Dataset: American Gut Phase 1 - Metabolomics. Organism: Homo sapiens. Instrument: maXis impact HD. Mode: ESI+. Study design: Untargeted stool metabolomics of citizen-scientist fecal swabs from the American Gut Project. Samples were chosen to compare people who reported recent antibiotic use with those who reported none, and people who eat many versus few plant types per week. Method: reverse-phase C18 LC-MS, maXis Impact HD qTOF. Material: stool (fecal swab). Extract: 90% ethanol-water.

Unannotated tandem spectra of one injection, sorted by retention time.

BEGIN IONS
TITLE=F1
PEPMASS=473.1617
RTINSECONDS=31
152.0587 126
174.0428 199
225.9993 100
248.0727 999
249.0752 164
293.2088 94
397.0108 108
411.0037 97
415.0076 97
424.0151 111
END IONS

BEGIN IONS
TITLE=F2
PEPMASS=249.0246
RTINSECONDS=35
125.0016 271
151.0357 395
177.0400 642
178.9945 358
194.9505 493
209.9252 333
221.0343 999
222.0056 222
225.0148 234
239.0431 259
END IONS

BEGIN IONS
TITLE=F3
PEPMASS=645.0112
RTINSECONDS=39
248.0751 395
274.9325 194
293.2159 149
516.4467 186
555.0544 157
557.1738 209
564.8168 157
578.9493 164
621.9896 157
645.0170 999
END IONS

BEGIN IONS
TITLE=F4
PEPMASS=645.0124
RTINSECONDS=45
252.8953 224
296.0446 308
336.0360 280
336.1922 243
338.8148 196
525.7286 224
545.3486 243
608.3326 364
625.8174 215
645.0048 999
END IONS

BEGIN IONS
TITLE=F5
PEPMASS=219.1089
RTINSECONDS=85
133.0122 462
149.0148 592
154.9473 518
169.9393 389
177.9281 370
201.1836 407
203.8606 296
217.1014 999
END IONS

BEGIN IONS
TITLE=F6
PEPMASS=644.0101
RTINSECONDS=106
213.0700 73
344.8208 36
369.3054 36
373.2271 42
413.9923 60
431.9557 38
473.8952 44
594.9137 38
641.0111 40
644.0081 999
END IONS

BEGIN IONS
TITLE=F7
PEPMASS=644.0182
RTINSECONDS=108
339.2345 49
415.9699 60
457.8040 77
481.0165 44
574.6257 46
584.0182 44
600.7625 69
602.0191 133
640.9998 217
644.0108 999
END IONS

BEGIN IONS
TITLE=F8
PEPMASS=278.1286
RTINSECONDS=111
129.0228 66
164.0885 69
178.0164 58
196.0850 85
196.1253 74
206.0066 79
238.0163 122
259.1158 999
260.1187 117
278.1301 257
END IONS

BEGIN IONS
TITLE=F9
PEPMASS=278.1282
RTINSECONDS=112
121.0967 118
166.9426 73
213.9142 93
221.1162 73
259.1147 999
260.1071 85
273.1387 122
276.1566 110
278.1319 621
END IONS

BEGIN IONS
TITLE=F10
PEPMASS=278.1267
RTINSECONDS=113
91.0506 46
145.0570 61
187.0102 64
213.9169 54
219.9798 85
248.9303 49
259.1142 999
260.1111 154
278.1258 459
END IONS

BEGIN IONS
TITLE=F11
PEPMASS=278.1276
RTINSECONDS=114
87.0419 85
105.0726 96
106.0686 101
109.0878 82
137.0625 143
143.9080 101
219.0616 106
244.0126 88
259.1137 999
260.1199 292
END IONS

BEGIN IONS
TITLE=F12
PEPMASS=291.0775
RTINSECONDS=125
80.9496 52
89.0578 46
95.0858 43
103.0731 48
155.9499 68
179.0046 48
179.0730 44
219.0247 59
231.0793 46
289.0874 999
END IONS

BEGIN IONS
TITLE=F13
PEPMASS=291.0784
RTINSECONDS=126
119.0850 97
202.9519 121
221.0672 104
231.0815 107
232.0814 124
239.0777 180
261.1104 149
265.0408 149
289.0875 999
291.0798 999
END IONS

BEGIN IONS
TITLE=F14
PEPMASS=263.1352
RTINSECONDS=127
114.0537 30
121.0660 29
129.0160 30
131.0264 28
133.9118 34
210.8924 33
242.9875 30
261.0399 42
261.1286 999
263.1370 278
END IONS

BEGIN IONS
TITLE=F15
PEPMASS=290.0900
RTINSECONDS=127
90.9715 151
157.0866 169
164.9452 169
185.1357 151
221.0682 272
225.0316 194
231.0838 533
248.9971 151
286.2455 163
290.0881 999
END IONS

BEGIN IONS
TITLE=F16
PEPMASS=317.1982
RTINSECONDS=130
87.0430 999
89.0583 84
131.0677 219
175.0971 486
176.0972 99
245.1483 76
263.1492 779
264.1494 88
281.1583 189
303.1417 94
END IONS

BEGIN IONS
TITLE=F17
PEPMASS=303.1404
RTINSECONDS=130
87.0425 51
160.0593 38
185.9426 42
215.0366 48
218.9838 38
238.9124 50
266.0815 38
267.2837 74
279.0247 59
303.1395 999
END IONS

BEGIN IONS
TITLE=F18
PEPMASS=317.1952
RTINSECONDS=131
87.0441 999
88.0491 152
131.0684 183
157.0800 99
175.0965 805
176.0981 105
231.0818 92
263.1504 717
264.1517 130
281.1581 280
END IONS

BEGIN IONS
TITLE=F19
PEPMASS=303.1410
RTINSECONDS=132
158.9286 36
163.0781 55
173.0699 71
205.0158 54
218.9246 38
255.0210 35
273.0980 43
274.0927 33
297.0371 49
303.1389 999
END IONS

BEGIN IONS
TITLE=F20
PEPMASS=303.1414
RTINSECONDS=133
112.0468 72
182.9506 72
199.1681 61
201.9432 72
219.9841 116
250.9736 85
279.0293 88
280.8871 102
285.1889 110
303.1383 999
END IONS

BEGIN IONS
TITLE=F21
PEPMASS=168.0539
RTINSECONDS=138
84.9596 110
116.9711 106
126.0437 336
132.9832 97
135.0501 63
139.0526 196
143.9955 63
148.0585 125
158.9991 69
168.0532 999
END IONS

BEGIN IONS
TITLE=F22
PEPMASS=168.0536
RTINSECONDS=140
84.9579 49
102.9698 28
117.0346 27
126.0444 85
139.0527 105
146.0406 41
148.0578 47
150.9901 41
151.0990 37
168.0539 999
END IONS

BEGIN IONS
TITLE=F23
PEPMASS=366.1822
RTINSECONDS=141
78.9738 85
86.0610 106
177.1516 119
233.0704 101
317.0061 85
321.1223 280
347.1667 999
348.1646 209
349.1785 69
366.1818 538
END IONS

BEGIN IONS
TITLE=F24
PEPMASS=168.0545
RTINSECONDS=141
84.9582 284
135.0473 138
140.9455 60
144.0004 74
145.0203 80
146.0394 128
147.0337 72
149.0257 64
151.0955 62
168.0551 999
END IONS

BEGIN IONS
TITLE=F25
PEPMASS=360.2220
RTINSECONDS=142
82.0724 118
87.0433 999
88.0493 100
99.0424 118
131.0681 137
219.1191 165
259.0514 96
289.1590 109
307.1745 299
334.9961 84
END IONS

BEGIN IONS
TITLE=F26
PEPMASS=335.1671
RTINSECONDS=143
252.1314 43
256.2375 48
275.1124 64
282.9103 54
289.1671 50
303.1418 729
304.1445 230
305.1632 78
333.1136 147
335.1660 999
END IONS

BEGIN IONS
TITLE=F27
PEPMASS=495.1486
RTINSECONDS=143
142.9371 49
151.0255 53
200.0995 85
256.9630 49
337.8341 47
375.1984 115
390.1153 47
480.2420 53
493.1619 45
495.1514 999
END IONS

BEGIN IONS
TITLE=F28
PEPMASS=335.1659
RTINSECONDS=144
205.0456 62
210.8977 49
219.9812 49
244.9977 64
278.9998 58
303.1451 568
317.1252 62
333.1115 155
333.1500 194
335.1673 999
END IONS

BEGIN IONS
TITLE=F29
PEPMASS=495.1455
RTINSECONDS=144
75.0424 42
151.0378 43
180.9605 43
202.0944 43
297.0247 61
369.1667 46
375.1920 242
439.7152 55
493.1692 55
495.1474 999
END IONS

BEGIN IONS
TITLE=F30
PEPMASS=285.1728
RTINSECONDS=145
89.0585 165
90.0634 35
133.0846 149
177.1148 79
195.1216 58
239.1485 999
240.1492 33
249.1391 32
267.1411 273
268.1442 48
END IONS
